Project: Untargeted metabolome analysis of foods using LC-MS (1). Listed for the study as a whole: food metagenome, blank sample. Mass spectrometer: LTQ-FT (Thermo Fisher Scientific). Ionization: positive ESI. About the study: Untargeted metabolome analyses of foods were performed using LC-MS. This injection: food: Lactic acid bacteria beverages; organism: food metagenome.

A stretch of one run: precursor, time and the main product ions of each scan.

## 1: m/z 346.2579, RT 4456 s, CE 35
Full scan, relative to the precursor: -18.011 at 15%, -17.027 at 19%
<pre>
picco 329.120 int. 100
picco 328.223 int. 91
picco 310.086 int. 80
picco 310.849 int. 56
picco 279.310 int. 39
picco 293.268 int. 34
picco 126.915 int. 31
picco 315.326 int. 29
picco 241.141 int. 20
picco 157.193 int. 19
picco 222.785 int. 18
picco 249.266 int. 16
picco 316.370 int. 16
picco 219.276 int. 14
picco 253.134 int. 13
picco 178.894 int. 12
picco 210.960 int. 12
picco 197.904 int. 10
</pre>

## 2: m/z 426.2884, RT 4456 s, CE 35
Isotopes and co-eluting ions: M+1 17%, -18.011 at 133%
<pre>
picco 307.380 int. 100
picco 198.216 int. 74
picco 350.288 int. 66
picco 189.214 int. 54
picco 325.302 int. 50
picco 408.199 int. 41
picco 359.337 int. 38
picco 381.924 int. 34
picco 132.956 int. 27
picco 387.359 int. 26
picco 390.199 int. 25
picco 396.791 int. 25
picco 405.311 int. 18
picco 345.391 int. 16
picco 323.363 int. 14
picco 363.119 int. 10
</pre>

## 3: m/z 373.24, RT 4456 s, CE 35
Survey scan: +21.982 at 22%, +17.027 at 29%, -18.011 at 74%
<pre>
picco 355.369 int. 100
picco 279.219 int. 29
picco 356.260 int. 22
picco 283.133 int. 12
picco 337.197 int. 12
picco 363.782 int. 11
picco 354.690 int. 10
picco 322.108 int. 10
picco 261.318 int. 8
picco 269.115 int. 6
picco 267.182 int. 5
picco 173.108 int. 4
picco 226.959 int. 4
picco 157.015 int. 4
picco 289.144 int. 4
picco 229.068 int. 3
picco 295.342 int. 3
picco 325.709 int. 3
</pre>

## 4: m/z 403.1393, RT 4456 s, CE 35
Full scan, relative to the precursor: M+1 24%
<pre>
picco 373.241 int. 100
picco 388.216 int. 78
picco 387.164 int. 54
picco 370.188 int. 49
picco 389.189 int. 23
picco 342.054 int. 9
picco 369.179 int. 9
picco 374.203 int. 8
picco 339.146 int. 7
picco 341.226 int. 7
picco 355.110 int. 7
picco 327.389 int. 4
picco 385.303 int. 4
picco 313.209 int. 3
picco 360.254 int. 3
picco 371.313 int. 3
picco 301.116 int. 3
picco 168.819 int. 2
</pre>

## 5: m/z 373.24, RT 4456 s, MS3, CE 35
<pre>
picco 345.210 int. 100
picco 341.090 int. 98
picco 358.160 int. 50
picco 330.335 int. 43
picco 312.105 int. 34
picco 343.110 int. 23
picco 302.204 int. 19
picco 317.252 int. 13
picco 356.784 int. 11
picco 295.084 int. 10
picco 342.121 int. 8
picco 299.355 int. 8
picco 161.298 int. 6
picco 340.193 int. 4
</pre>

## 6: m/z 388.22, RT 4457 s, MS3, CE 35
<pre>
picco 373.232 int. 100
picco 370.205 int. 36
picco 372.327 int. 29
picco 359.368 int. 28
picco 369.529 int. 23
picco 339.182 int. 16
picco 354.993 int. 15
picco 341.232 int. 15
picco 322.087 int. 11
picco 298.781 int. 10
picco 260.708 int. 5
picco 345.431 int. 3
</pre>

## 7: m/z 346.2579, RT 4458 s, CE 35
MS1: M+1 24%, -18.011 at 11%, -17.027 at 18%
<pre>
picco 328.311 int. 100
picco 275.314 int. 58
picco 293.352 int. 38
picco 197.154 int. 37
picco 297.076 int. 35
picco 241.279 int. 27
picco 278.898 int. 24
picco 310.668 int. 19
picco 284.051 int. 19
picco 307.815 int. 16
picco 169.215 int. 15
picco 255.129 int. 12
picco 218.067 int. 12
picco 159.013 int. 12
picco 329.392 int. 11
picco 203.126 int. 8
picco 252.235 int. 7
picco 225.105 int. 5
</pre>

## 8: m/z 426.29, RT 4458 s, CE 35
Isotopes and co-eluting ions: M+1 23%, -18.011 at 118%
<pre>
picco 407.933 int. 100
picco 409.231 int. 71
picco 336.386 int. 39
picco 390.995 int. 27
picco 395.145 int. 15
picco 380.401 int. 14
picco 351.206 int. 14
picco 371.850 int. 14
picco 265.139 int. 13
picco 359.373 int. 12
picco 367.114 int. 9
picco 346.143 int. 8
picco 217.137 int. 8
picco 296.269 int. 7
picco 237.140 int. 7
picco 326.790 int. 7
picco 377.317 int. 6
picco 340.933 int. 6
</pre>

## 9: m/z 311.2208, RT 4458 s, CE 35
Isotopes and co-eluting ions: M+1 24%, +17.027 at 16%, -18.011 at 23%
<pre>
picco 293.237 int. 100
picco 275.283 int. 17
picco 228.895 int. 4
picco 255.128 int. 3
picco 236.918 int. 3
picco 253.005 int. 3
picco 169.086 int. 3
picco 247.280 int. 3
picco 157.001 int. 2
picco 268.924 int. 2
picco 181.042 int. 2
picco 241.183 int. 2
picco 267.285 int. 2
picco 139.004 int. 2
picco 294.308 int. 2
picco 125.079 int. 1
picco 262.762 int. 1
picco 193.178 int. 1
</pre>

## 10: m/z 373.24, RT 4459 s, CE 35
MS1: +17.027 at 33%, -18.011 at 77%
<pre>
picco 355.285 int. 100
picco 279.142 int. 11
picco 265.135 int. 6
picco 312.929 int. 5
picco 327.729 int. 5
picco 281.051 int. 5
picco 185.011 int. 4
picco 337.283 int. 4
picco 267.238 int. 4
picco 269.260 int. 4
picco 215.090 int. 3
picco 211.130 int. 3
picco 347.240 int. 3
picco 356.196 int. 3
picco 225.286 int. 3
picco 310.161 int. 2
picco 327.081 int. 2
picco 338.791 int. 2
</pre>

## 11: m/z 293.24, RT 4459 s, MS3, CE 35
<pre>
picco 275.224 int. 100
picco 237.090 int. 31
picco 235.252 int. 19
picco 221.046 int. 12
picco 247.328 int. 9
picco 136.967 int. 7
picco 197.189 int. 7
picco 257.190 int. 7
picco 113.108 int. 6
picco 187.048 int. 6
picco 199.287 int. 6
picco 251.569 int. 5
picco 148.970 int. 5
picco 209.329 int. 5
picco 135.115 int. 5
picco 222.135 int. 4
picco 195.222 int. 4
picco 123.033 int. 4
</pre>

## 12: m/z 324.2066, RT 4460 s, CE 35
<pre>
picco 268.217 int. 100
picco 212.107 int. 3
picco 287.848 int. 3
</pre>

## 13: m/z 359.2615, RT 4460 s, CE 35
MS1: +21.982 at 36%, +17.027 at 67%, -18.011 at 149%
<pre>
picco 341.230 int. 100
picco 310.083 int. 7
picco 323.261 int. 7
picco 315.229 int. 4
picco 247.280 int. 4
picco 295.213 int. 3
picco 280.057 int. 2
picco 269.233 int. 2
picco 177.174 int. 2
picco 342.332 int. 2
picco 300.997 int. 2
picco 313.083 int. 2
picco 205.227 int. 2
picco 330.702 int. 1
picco 257.007 int. 1
picco 153.901 int. 1
picco 132.980 int. 1
picco 134.838 int. 1
</pre>

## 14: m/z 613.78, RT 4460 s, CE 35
<pre>
picco 351.382 int. 100
picco 595.449 int. 97
picco 397.425 int. 88
picco 489.591 int. 77
picco 432.074 int. 77
picco 519.317 int. 69
picco 535.549 int. 69
picco 497.355 int. 65
picco 438.768 int. 63
picco 593.569 int. 56
picco 553.461 int. 51
picco 523.073 int. 48
picco 448.420 int. 44
picco 564.879 int. 36
picco 596.305 int. 32
picco 331.289 int. 28
picco 366.654 int. 27
picco 253.091 int. 25
</pre>

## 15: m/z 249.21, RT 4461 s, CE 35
<pre>
picco 172.939 int. 100
picco 114.860 int. 26
picco 231.036 int. 20
picco 175.047 int. 6
picco 116.931 int. 6
picco 190.999 int. 4
picco 159.089 int. 3
picco 187.109 int. 2
picco 100.859 int. 2
picco 216.992 int. 2
picco 193.041 int. 2
picco 157.103 int. 2
picco 170.941 int. 2
picco 135.016 int. 2
picco 221.122 int. 2
picco 176.018 int. 2
picco 131.072 int. 2
picco 129.062 int. 1
</pre>

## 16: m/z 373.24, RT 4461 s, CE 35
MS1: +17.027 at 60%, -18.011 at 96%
<pre>
picco 355.232 int. 100
picco 279.213 int. 51
picco 337.334 int. 26
picco 313.378 int. 18
picco 211.017 int. 17
picco 155.076 int. 15
picco 280.915 int. 13
picco 228.941 int. 12
picco 282.762 int. 10
picco 123.061 int. 9
picco 173.023 int. 9
picco 226.810 int. 8
picco 167.069 int. 8
picco 327.324 int. 8
picco 139.132 int. 7
picco 265.134 int. 6
picco 215.104 int. 5
picco 243.214 int. 4
</pre>

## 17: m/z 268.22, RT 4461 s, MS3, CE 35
<pre>
picco 212.135 int. 100
picco 252.215 int. 4
picco 156.043 int. 1
</pre>

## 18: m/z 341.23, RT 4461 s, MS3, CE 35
<pre>
picco 323.341 int. 100
picco 173.014 int. 19
picco 161.078 int. 17
picco 247.387 int. 16
picco 251.454 int. 16
picco 250.276 int. 15
picco 217.286 int. 13
picco 263.249 int. 10
picco 233.212 int. 10
picco 155.082 int. 10
picco 121.307 int. 9
picco 294.441 int. 9
picco 197.058 int. 8
picco 279.380 int. 8
picco 257.258 int. 7
picco 243.223 int. 7
picco 182.943 int. 6
picco 249.034 int. 6
</pre>

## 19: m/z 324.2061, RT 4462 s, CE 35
<pre>
picco 268.238 int. 100
picco 306.291 int. 4
picco 212.078 int. 2
picco 252.123 int. 2
picco 308.305 int. 1
picco 288.803 int. 1
</pre>

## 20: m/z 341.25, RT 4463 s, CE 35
<pre>
picco 323.272 int. 100
picco 305.229 int. 3
picco 135.053 int. 2
picco 143.088 int. 2
picco 121.109 int. 2
picco 267.171 int. 2
picco 176.995 int. 2
picco 211.126 int. 2
picco 295.028 int. 2
picco 123.058 int. 2
picco 149.040 int. 1
picco 197.146 int. 1
picco 109.075 int. 1
picco 324.085 int. 1
picco 223.196 int. 1
picco 146.879 int. 1
picco 191.240 int. 1
picco 299.174 int. 1
</pre>

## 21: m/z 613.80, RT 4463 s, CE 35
<pre>
picco 599.704 int. 100
picco 550.548 int. 49
picco 355.195 int. 49
picco 488.753 int. 46
picco 433.196 int. 45
picco 181.084 int. 41
picco 190.978 int. 41
picco 473.257 int. 38
picco 595.501 int. 26
picco 411.450 int. 22
picco 524.484 int. 16
</pre>

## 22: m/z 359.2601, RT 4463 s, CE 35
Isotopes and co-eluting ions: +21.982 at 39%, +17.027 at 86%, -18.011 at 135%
<pre>
picco 341.334 int. 100
picco 310.250 int. 10
picco 262.906 int. 10
picco 251.220 int. 6
picco 324.795 int. 5
picco 279.918 int. 5
picco 350.336 int. 4
picco 342.038 int. 4
picco 135.949 int. 3
picco 313.058 int. 3
picco 264.976 int. 3
picco 301.080 int. 3
picco 173.064 int. 2
picco 209.114 int. 2
picco 297.001 int. 1
picco 252.862 int. 1
picco 273.053 int. 1
</pre>

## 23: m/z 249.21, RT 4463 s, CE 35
<pre>
picco 172.992 int. 100
picco 114.867 int. 41
picco 231.049 int. 28
picco 116.907 int. 19
picco 174.922 int. 10
picco 202.993 int. 7
picco 191.124 int. 7
picco 221.207 int. 7
picco 158.904 int. 5
picco 193.115 int. 4
picco 207.051 int. 3
picco 183.197 int. 3
picco 240.134 int. 3
picco 188.913 int. 3
picco 96.896 int. 3
picco 220.107 int. 3
picco 108.994 int. 3
picco 114.041 int. 3
</pre>

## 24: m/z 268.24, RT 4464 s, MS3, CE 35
<pre>
picco 212.087 int. 100
picco 252.129 int. 6
</pre>

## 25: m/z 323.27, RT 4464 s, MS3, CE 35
<pre>
picco 245.167 int. 100
picco 305.413 int. 63
picco 169.057 int. 50
picco 196.873 int. 44
picco 241.053 int. 44
picco 247.098 int. 35
picco 170.999 int. 34
picco 157.094 int. 33
picco 253.025 int. 29
picco 181.072 int. 28
picco 217.347 int. 26
picco 183.008 int. 25
picco 143.115 int. 24
picco 165.115 int. 21
picco 267.252 int. 20
picco 298.256 int. 17
picco 209.128 int. 15
picco 160.833 int. 15
</pre>

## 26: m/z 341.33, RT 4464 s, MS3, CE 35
<pre>
picco 323.278 int. 100
picco 247.016 int. 63
picco 273.371 int. 33
picco 230.813 int. 16
picco 109.220 int. 11
picco 169.318 int. 9
picco 161.007 int. 8
picco 187.154 int. 8
picco 197.033 int. 8
picco 279.244 int. 6
picco 247.616 int. 5
picco 135.133 int. 5
picco 305.185 int. 5
picco 201.381 int. 5
picco 217.099 int. 4
picco 166.996 int. 4
picco 229.124 int. 4
</pre>

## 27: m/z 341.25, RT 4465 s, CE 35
<pre>
picco 323.237 int. 100
picco 305.182 int. 8
picco 143.012 int. 4
picco 313.165 int. 3
picco 255.076 int. 3
picco 210.894 int. 3
picco 266.843 int. 3
picco 203.172 int. 2
picco 183.031 int. 2
picco 147.173 int. 2
picco 204.897 int. 2
picco 159.165 int. 2
picco 121.017 int. 1
picco 269.030 int. 1
picco 230.851 int. 1
picco 197.187 int. 1
picco 245.056 int. 1
picco 241.144 int. 1
</pre>

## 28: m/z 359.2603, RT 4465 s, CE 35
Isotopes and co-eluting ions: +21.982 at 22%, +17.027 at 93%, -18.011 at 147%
<pre>
picco 341.229 int. 100
picco 265.266 int. 17
picco 251.279 int. 12
picco 323.331 int. 6
picco 247.076 int. 5
picco 324.023 int. 4
picco 310.194 int. 3
picco 315.091 int. 3
picco 338.871 int. 3
picco 328.378 int. 2
picco 314.128 int. 2
picco 341.988 int. 2
picco 239.296 int. 1
picco 216.156 int. 1
picco 279.203 int. 1
picco 150.880 int. 1
</pre>

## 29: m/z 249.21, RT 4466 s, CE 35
<pre>
picco 172.980 int. 100
picco 231.011 int. 27
picco 193.155 int. 10
picco 175.000 int. 7
picco 100.932 int. 6
picco 202.974 int. 6
picco 116.863 int. 6
picco 189.022 int. 6
picco 190.992 int. 4
picco 229.001 int. 4
picco 170.995 int. 2
picco 130.878 int. 2
</pre>

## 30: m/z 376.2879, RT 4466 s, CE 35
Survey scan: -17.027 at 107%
<pre>
picco 327.115 int. 100
picco 358.264 int. 97
picco 341.169 int. 95
picco 359.208 int. 85
picco 330.024 int. 62
picco 241.102 int. 62
picco 345.076 int. 45
picco 291.338 int. 37
picco 367.247 int. 32
picco 265.082 int. 29
picco 215.899 int. 28
picco 195.050 int. 26
picco 274.277 int. 24
picco 332.945 int. 19
picco 318.297 int. 18
picco 183.101 int. 15
picco 284.813 int. 14
picco 153.041 int. 14
</pre>

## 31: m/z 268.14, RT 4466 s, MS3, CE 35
<pre>
picco 212.134 int. 100
picco 252.105 int. 9
picco 184.107 int. 2
</pre>

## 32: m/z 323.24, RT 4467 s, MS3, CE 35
<pre>
picco 305.349 int. 100
picco 247.337 int. 42
picco 211.102 int. 31
picco 183.184 int. 27
picco 168.888 int. 15
picco 295.288 int. 15
picco 220.918 int. 15
picco 104.788 int. 15
picco 223.370 int. 13
picco 281.284 int. 12
picco 239.246 int. 10
picco 197.194 int. 9
picco 287.523 int. 9
picco 199.139 int. 8
picco 130.919 int. 8
picco 80.790 int. 8
picco 303.177 int. 7
picco 245.408 int. 6
</pre>

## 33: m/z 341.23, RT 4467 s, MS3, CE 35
<pre>
picco 323.275 int. 100
picco 251.483 int. 23
picco 157.030 int. 19
picco 229.205 int. 18
picco 312.004 int. 17
picco 159.013 int. 17
picco 134.921 int. 10
picco 247.227 int. 9
picco 313.243 int. 8
picco 232.841 int. 7
picco 245.150 int. 7
picco 271.190 int. 5
picco 223.180 int. 4
picco 163.126 int. 3
</pre>

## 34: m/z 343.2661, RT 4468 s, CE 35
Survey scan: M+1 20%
<pre>
picco 325.239 int. 100
picco 307.121 int. 4
picco 184.988 int. 1
picco 243.217 int. 1
</pre>

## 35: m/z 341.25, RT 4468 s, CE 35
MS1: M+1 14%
<pre>
picco 323.258 int. 100
picco 211.001 int. 3
picco 231.239 int. 3
picco 120.940 int. 3
picco 255.210 int. 2
picco 251.143 int. 1
picco 324.164 int. 1
picco 259.200 int. 1
picco 194.967 int. 1
picco 279.303 int. 1
picco 197.237 int. 1
picco 295.173 int. 1
</pre>

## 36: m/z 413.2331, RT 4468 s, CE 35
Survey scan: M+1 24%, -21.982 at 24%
<pre>
picco 395.239 int. 100
picco 257.123 int. 12
picco 285.183 int. 12
picco 301.255 int. 11
picco 283.706 int. 11
picco 339.186 int. 10
picco 377.409 int. 10
picco 379.352 int. 10
picco 313.339 int. 9
picco 265.223 int. 9
picco 325.326 int. 8
picco 297.280 int. 8
picco 311.182 int. 8
picco 271.309 int. 7
picco 404.868 int. 7
picco 237.053 int. 7
picco 269.275 int. 6
picco 366.221 int. 5
</pre>

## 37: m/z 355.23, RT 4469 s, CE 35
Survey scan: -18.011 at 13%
<pre>
picco 337.356 int. 100
picco 313.836 int. 23
picco 336.665 int. 9
picco 267.187 int. 4
picco 265.101 int. 3
picco 225.068 int. 3
picco 207.093 int. 2
picco 249.215 int. 2
picco 196.981 int. 2
picco 319.275 int. 2
picco 223.250 int. 1
picco 332.261 int. 1
picco 338.390 int. 1
picco 295.058 int. 1
picco 236.950 int. 1
picco 322.890 int. 1
picco 308.888 int. 1
picco 312.089 int. 1
</pre>

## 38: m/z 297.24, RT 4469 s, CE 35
<pre>
picco 279.210 int. 100
picco 261.147 int. 20
picco 243.062 int. 10
picco 197.209 int. 6
picco 225.084 int. 6
picco 239.259 int. 6
picco 221.082 int. 5
picco 237.175 int. 4
picco 213.101 int. 3
picco 139.096 int. 3
picco 147.066 int. 3
picco 207.136 int. 2
picco 203.055 int. 2
picco 229.065 int. 2
picco 211.169 int. 2
picco 159.115 int. 2
picco 208.908 int. 2
picco 199.151 int. 2
</pre>

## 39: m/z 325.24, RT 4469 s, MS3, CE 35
<pre>
picco 307.275 int. 100
picco 247.150 int. 33
picco 197.460 int. 12
picco 165.179 int. 11
picco 199.107 int. 9
picco 269.270 int. 8
picco 245.458 int. 8
picco 225.087 int. 8
picco 136.499 int. 7
picco 185.104 int. 7
picco 154.938 int. 6
picco 157.208 int. 6
picco 279.214 int. 6
picco 297.108 int. 5
picco 192.983 int. 5
picco 183.230 int. 5
picco 164.090 int. 4
picco 171.242 int. 4
</pre>

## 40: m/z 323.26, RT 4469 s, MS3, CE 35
<pre>
picco 305.294 int. 100
picco 247.241 int. 40
picco 183.083 int. 34
picco 197.047 int. 24
picco 287.145 int. 22
picco 169.054 int. 18
picco 295.132 int. 17
picco 281.236 int. 16
picco 212.989 int. 14
picco 245.243 int. 14
picco 253.285 int. 12
picco 211.289 int. 10
picco 105.127 int. 9
picco 133.085 int. 8
picco 164.894 int. 8
picco 94.775 int. 7
picco 135.096 int. 7
picco 107.039 int. 6
</pre>

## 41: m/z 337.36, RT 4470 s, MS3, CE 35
<pre>
picco 319.524 int. 100
picco 181.164 int. 65
picco 256.984 int. 29
picco 252.989 int. 24
picco 291.533 int. 20
picco 268.979 int. 13
picco 273.103 int. 11
picco 295.485 int. 10
</pre>

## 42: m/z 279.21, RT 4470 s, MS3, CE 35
<pre>
picco 243.193 int. 100
picco 233.071 int. 37
picco 215.283 int. 30
picco 221.463 int. 24
picco 203.242 int. 21
picco 205.215 int. 19
picco 260.815 int. 18
picco 235.405 int. 15
picco 154.995 int. 14
picco 237.091 int. 14
picco 161.198 int. 12
picco 217.178 int. 11
picco 150.997 int. 11
picco 184.802 int. 8
picco 147.222 int. 7
picco 251.289 int. 6
</pre>

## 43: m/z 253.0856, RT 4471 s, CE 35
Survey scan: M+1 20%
<pre>
picco 150.995 int. 100
picco 235.166 int. 30
picco 238.276 int. 15
picco 151.835 int. 12
picco 128.986 int. 12
picco 217.068 int. 9
picco 225.130 int. 8
picco 102.992 int. 7
picco 167.086 int. 5
picco 211.136 int. 5
picco 197.062 int. 4
picco 154.169 int. 4
picco 179.204 int. 3
picco 207.205 int. 3
picco 186.840 int. 3
picco 239.189 int. 2
picco 137.132 int. 2
picco 194.195 int. 2
</pre>

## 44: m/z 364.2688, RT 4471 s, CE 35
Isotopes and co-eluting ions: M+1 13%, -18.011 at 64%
<pre>
picco 346.065 int. 100
picco 305.226 int. 53
picco 184.924 int. 23
picco 282.796 int. 17
picco 347.033 int. 17
picco 174.983 int. 15
picco 147.136 int. 13
picco 177.070 int. 12
picco 235.035 int. 12
picco 132.934 int. 11
picco 104.960 int. 10
picco 328.335 int. 9
picco 292.250 int. 9
picco 311.296 int. 9
picco 223.250 int. 8
picco 123.059 int. 8
picco 265.051 int. 7
picco 249.030 int. 6
</pre>

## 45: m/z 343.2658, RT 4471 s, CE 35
<pre>
picco 325.314 int. 100
picco 307.341 int. 4
</pre>

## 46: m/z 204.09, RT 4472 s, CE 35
<pre>
picco 143.993 int. 100
picco 168.024 int. 96
picco 125.972 int. 47
picco 113.884 int. 44
picco 186.112 int. 41
picco 156.032 int. 19
picco 137.932 int. 16
picco 149.978 int. 15
picco 126.888 int. 10
picco 145.058 int. 5
picco 110.062 int. 3
picco 161.982 int. 2
picco 157.962 int. 2
picco 97.109 int. 2
picco 121.878 int. 2
picco 159.931 int. 2
picco 67.959 int. 1
picco 84.072 int. 1
</pre>

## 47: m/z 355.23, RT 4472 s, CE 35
<pre>
picco 337.209 int. 100
picco 313.708 int. 21
picco 225.186 int. 6
picco 331.666 int. 4
picco 255.271 int. 3
picco 327.121 int. 2
picco 241.147 int. 1
picco 333.260 int. 1
picco 227.171 int. 1
picco 307.870 int. 1
picco 283.250 int. 1
picco 310.112 int. 1
picco 180.974 int. 1
</pre>

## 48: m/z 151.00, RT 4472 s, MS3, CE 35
<pre>
picco 78.941 int. 100
picco 123.015 int. 55
</pre>

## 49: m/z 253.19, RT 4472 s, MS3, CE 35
<pre>
picco 150.943 int. 100
</pre>

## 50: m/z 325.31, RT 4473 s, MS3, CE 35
<pre>
picco 307.317 int. 100
picco 306.709 int. 16
picco 247.613 int. 14
picco 137.018 int. 12
picco 246.737 int. 9
picco 225.106 int. 9
picco 169.061 int. 8
picco 199.116 int. 8
picco 197.033 int. 7
picco 171.174 int. 6
picco 154.872 int. 5
picco 242.830 int. 5
picco 269.311 int. 5
picco 150.982 int. 4
picco 188.774 int. 4
picco 279.145 int. 3
picco 185.150 int. 3
picco 141.038 int. 3
</pre>

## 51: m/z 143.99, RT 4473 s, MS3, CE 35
<pre>
picco 125.999 int. 100
</pre>

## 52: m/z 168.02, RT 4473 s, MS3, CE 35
<pre>
picco 125.892 int. 100
picco 109.925 int. 94
picco 149.994 int. 59
picco 139.950 int. 19
picco 121.937 int. 11
picco 138.258 int. 8
</pre>

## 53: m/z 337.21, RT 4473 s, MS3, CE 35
<pre>
picco 319.265 int. 100
picco 309.420 int. 51
picco 181.095 int. 36
picco 261.406 int. 22
picco 195.156 int. 21
picco 235.416 int. 13
picco 237.159 int. 12
picco 131.022 int. 9
picco 281.391 int. 9
picco 293.250 int. 8
picco 209.080 int. 8
picco 197.051 int. 8
picco 146.965 int. 7
picco 175.194 int. 7
picco 182.910 int. 7
picco 253.221 int. 6
picco 271.477 int. 5
picco 137.033 int. 5
</pre>

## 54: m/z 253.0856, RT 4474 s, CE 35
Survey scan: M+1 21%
<pre>
picco 151.007 int. 100
picco 238.044 int. 40
picco 235.152 int. 16
picco 183.023 int. 12
picco 177.088 int. 9
picco 169.098 int. 9
picco 152.085 int. 9
picco 167.187 int. 7
picco 205.095 int. 6
picco 251.190 int. 6
picco 238.945 int. 5
picco 164.901 int. 5
picco 198.113 int. 5
picco 104.924 int. 4
picco 103.051 int. 3
picco 82.936 int. 3
picco 161.106 int. 3
picco 216.929 int. 3
</pre>

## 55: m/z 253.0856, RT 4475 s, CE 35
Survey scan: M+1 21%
<pre>
picco 150.956 int. 100
picco 238.781 int. 72
picco 155.010 int. 69
picco 147.065 int. 55
picco 151.938 int. 38
picco 185.167 int. 30
picco 238.037 int. 27
picco 210.070 int. 25
picco 197.068 int. 22
picco 183.943 int. 17
picco 135.854 int. 17
picco 188.176 int. 16
picco 226.113 int. 12
</pre>

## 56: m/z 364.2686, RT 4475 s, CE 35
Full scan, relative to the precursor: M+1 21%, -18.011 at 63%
<pre>
picco 346.242 int. 100
picco 305.203 int. 39
picco 347.245 int. 30
picco 202.915 int. 27
picco 274.110 int. 17
picco 180.929 int. 16
picco 169.220 int. 14
picco 332.918 int. 14
picco 106.901 int. 12
picco 184.961 int. 10
picco 315.065 int. 10
picco 161.037 int. 10
picco 136.936 int. 9
picco 354.720 int. 9
picco 277.170 int. 8
picco 149.137 int. 8
picco 337.272 int. 8
picco 235.226 int. 7
</pre>

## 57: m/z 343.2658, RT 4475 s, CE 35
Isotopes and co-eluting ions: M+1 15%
<pre>
picco 325.389 int. 100
picco 324.789 int. 10
picco 307.273 int. 4
picco 247.148 int. 1
picco 171.054 int. 1
picco 283.327 int. 1
</pre>

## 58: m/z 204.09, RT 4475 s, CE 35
<pre>
picco 167.978 int. 100
picco 143.964 int. 94
picco 125.980 int. 56
picco 113.965 int. 46
picco 185.978 int. 46
picco 137.969 int. 27
picco 155.935 int. 21
picco 95.945 int. 10
picco 97.056 int. 7
picco 145.058 int. 6
picco 162.072 int. 5
picco 150.056 int. 3
picco 173.998 int. 2
picco 126.897 int. 2
picco 98.010 int. 2
picco 123.873 int. 1
picco 67.925 int. 1
picco 108.071 int. 1
</pre>

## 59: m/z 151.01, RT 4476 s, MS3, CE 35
<pre>
picco 123.190 int. 100
picco 95.130 int. 29
picco 133.027 int. 27
</pre>

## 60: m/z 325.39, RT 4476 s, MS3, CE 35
<pre>
picco 307.302 int. 100
picco 247.299 int. 38
picco 136.915 int. 14
picco 158.985 int. 11
picco 169.084 int. 11
picco 128.992 int. 11
picco 243.310 int. 9
picco 195.167 int. 9
picco 241.199 int. 9
picco 171.229 int. 8
picco 143.039 int. 8
picco 289.284 int. 8
picco 183.157 int. 8
picco 155.051 int. 7
picco 222.918 int. 7
picco 108.698 int. 6
picco 185.137 int. 6
picco 208.939 int. 6
</pre>

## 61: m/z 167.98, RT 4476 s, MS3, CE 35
<pre>
picco 150.041 int. 100
picco 126.024 int. 79
picco 109.931 int. 34
picco 137.854 int. 27
picco 107.939 int. 21
picco 108.810 int. 9
picco 127.080 int. 9
picco 83.891 int. 6
picco 96.024 int. 5
</pre>

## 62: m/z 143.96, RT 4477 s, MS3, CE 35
<pre>
picco 125.860 int. 100
</pre>

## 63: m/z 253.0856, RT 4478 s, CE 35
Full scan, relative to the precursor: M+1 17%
<pre>
picco 151.039 int. 100
picco 235.013 int. 56
picco 225.091 int. 22
picco 238.190 int. 21
picco 179.053 int. 15
picco 183.146 int. 15
picco 128.915 int. 11
picco 167.111 int. 9
picco 210.127 int. 8
picco 197.053 int. 7
picco 207.118 int. 7
picco 195.186 int. 5
picco 251.197 int. 5
picco 209.234 int. 5
picco 185.199 int. 5
picco 147.028 int. 5
picco 187.001 int. 4
picco 196.120 int. 4
</pre>

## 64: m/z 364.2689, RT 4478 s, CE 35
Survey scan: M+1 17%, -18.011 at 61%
<pre>
picco 345.991 int. 100
picco 283.257 int. 87
picco 158.912 int. 72
picco 229.815 int. 63
picco 250.902 int. 54
picco 205.133 int. 53
picco 225.216 int. 44
picco 347.198 int. 42
picco 134.888 int. 36
picco 157.886 int. 32
picco 220.992 int. 31
picco 185.177 int. 30
picco 153.167 int. 27
picco 277.293 int. 22
picco 334.075 int. 21
picco 303.055 int. 21
picco 162.962 int. 21
picco 229.006 int. 18
</pre>

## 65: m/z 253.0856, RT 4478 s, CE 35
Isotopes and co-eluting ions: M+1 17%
<pre>
picco 151.061 int. 100
picco 151.915 int. 25
picco 236.187 int. 24
picco 237.012 int. 13
picco 128.981 int. 12
picco 226.065 int. 11
picco 169.072 int. 9
picco 206.002 int. 7
picco 167.035 int. 7
picco 191.960 int. 7
picco 235.160 int. 7
picco 195.063 int. 6
picco 197.177 int. 5
picco 141.131 int. 5
picco 152.896 int. 5
picco 208.899 int. 5
picco 225.111 int. 5
picco 213.209 int. 4
</pre>

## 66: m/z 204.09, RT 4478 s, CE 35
<pre>
picco 143.939 int. 100
picco 167.966 int. 85
picco 113.995 int. 47
picco 185.981 int. 43
picco 125.948 int. 42
picco 137.987 int. 21
picco 156.040 int. 19
picco 95.972 int. 10
picco 150.069 int. 7
picco 144.975 int. 6
picco 126.982 int. 6
picco 162.121 int. 4
picco 174.030 int. 3
picco 97.034 int. 2
picco 122.041 int. 2
picco 83.945 int. 2
picco 67.943 int. 1
picco 187.040 int. 1
</pre>

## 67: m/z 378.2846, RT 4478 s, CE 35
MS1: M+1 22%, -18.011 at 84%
<pre>
picco 360.255 int. 100
picco 361.144 int. 99
picco 342.285 int. 34
picco 347.414 int. 25
picco 144.912 int. 21
picco 342.944 int. 19
picco 316.166 int. 18
picco 189.193 int. 12
picco 214.960 int. 11
picco 369.411 int. 11
picco 112.984 int. 11
picco 350.215 int. 10
picco 140.919 int. 10
picco 320.758 int. 10
picco 265.255 int. 9
picco 180.956 int. 9
picco 119.064 int. 9
picco 205.162 int. 8
</pre>

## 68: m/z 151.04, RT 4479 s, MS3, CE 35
<pre>
picco 123.133 int. 100
</pre>

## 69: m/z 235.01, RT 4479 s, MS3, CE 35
<pre>
picco 162.902 int. 100
picco 189.448 int. 27
picco 217.287 int. 25
picco 199.040 int. 23
picco 216.270 int. 21
picco 148.977 int. 21
picco 125.028 int. 15
</pre>

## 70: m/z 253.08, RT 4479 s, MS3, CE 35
<pre>
picco 150.930 int. 100
picco 129.038 int. 33
</pre>

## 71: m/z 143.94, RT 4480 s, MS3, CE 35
<pre>
picco 125.901 int. 100
</pre>

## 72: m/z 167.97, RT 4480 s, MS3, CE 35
<pre>
picco 126.066 int. 100
picco 109.965 int. 76
picco 150.088 int. 54
picco 126.861 int. 35
picco 137.628 int. 17
picco 108.927 int. 13
picco 122.219 int. 9
picco 139.946 int. 3
</pre>

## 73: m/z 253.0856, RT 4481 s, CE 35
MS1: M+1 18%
<pre>
picco 151.107 int. 100
picco 236.232 int. 36
picco 151.967 int. 33
picco 195.049 int. 28
picco 239.103 int. 28
picco 237.205 int. 25
picco 129.062 int. 21
picco 211.090 int. 19
picco 238.025 int. 15
picco 170.186 int. 14
picco 245.305 int. 11
picco 205.975 int. 11
picco 194.100 int. 10
picco 102.914 int. 9
picco 204.168 int. 7
picco 175.995 int. 7
picco 104.986 int. 6
picco 109.101 int. 6
</pre>

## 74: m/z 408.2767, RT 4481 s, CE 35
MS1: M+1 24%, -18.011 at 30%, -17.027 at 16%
<pre>
picco 390.403 int. 100
picco 337.319 int. 61
picco 367.253 int. 55
picco 391.207 int. 46
picco 389.190 int. 37
picco 265.159 int. 34
picco 341.410 int. 33
picco 358.690 int. 27
picco 373.126 int. 25
picco 354.811 int. 25
picco 380.096 int. 25
picco 374.314 int. 23
picco 120.982 int. 20
picco 323.323 int. 19
picco 269.115 int. 17
picco 339.277 int. 16
picco 140.872 int. 16
picco 152.035 int. 14
</pre>
